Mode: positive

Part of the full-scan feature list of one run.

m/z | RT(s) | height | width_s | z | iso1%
448.509 | 168 | 6.4e3 | 2 | - | -
401.666 | 168 | 5.7e3 | 2 | 2 | 40
231.907 | 168 | 5.7e3 | 6 | - | -
245.135 | 168 | 5.7e3 | 2 | - | -
385.398 | 168 | 4.3e3 | 2 | - | -
716.381 | 168 | 4.2e3 | 2 | - | -
640.337 | 168 | 1.5e4 | 2 | - | -
533.619 | 168 | 9.4e3 | 2 | 3 | 50
639.942 | 168 | 9.0e3 | 2 | - | -
279.092 | 168 | 8.6e3 | 13 | - | -
555.365 | 168 | 6.0e3 | 1 | - | -
533.451 | 168 | 5.8e3 | 1 | 3 | 141
430.433 | 168 | 4.8e3 | 3 | - | -
126.989 | 168 | 4.7e3 | 18 | - | -
609.813 | 168 | 4.4e3 | 2 | - | -
640.141 | 168 | 1.7e4 | 2 | - | -
530.754 | 168 | 7.6e3 | 2 | - | -
462.253 | 168 | 5.9e3 | 2 | - | -
505.261 | 168 | 4.9e3 | 3 | - | -
243.133 | 169 | 7.3e3 | 2 | - | -
711.310 | 169 | 6.3e3 | 2 | 2 | 66
273.951 | 169 | 5.2e3 | 6 | - | -
528.604 | 169 | 5.1e3 | 2 | 3 | 90
703.356 | 169 | 5.0e3 | 2 | - | -
578.304 | 169 | 1.3e4 | 2 | 3 | 88
433.987 | 169 | 6.2e3 | 3 | - | -
709.863 | 169 | 5.5e3 | 2 | - | -
236.999 | 169 | 4.9e3 | 3 | - | -
384.860 | 169 | 4.5e3 | 2 | - | -
434.236 | 169 | 6.9e3 | 2 | - | -
709.614 | 169 | 6.6e3 | 2 | - | -
522.284 | 169 | 6.4e3 | 2 | 2 | 39
695.367 | 169 | 5.6e3 | 2 | - | -
554.296 | 169 | 5.1e3 | 2 | 3 | 59
534.268 | 169 | 5.0e3 | 2 | - | -
643.833 | 170 | 8.2e3 | 2 | 2 | 65
513.301 | 170 | 6.3e3 | 3 | - | -
615.323 | 170 | 5.4e3 | 3 | - | -
395.652 | 170 | 4.4e3 | 2 | - | -
481.263 | 170 | 1.7e4 | 2 | 1 | 23
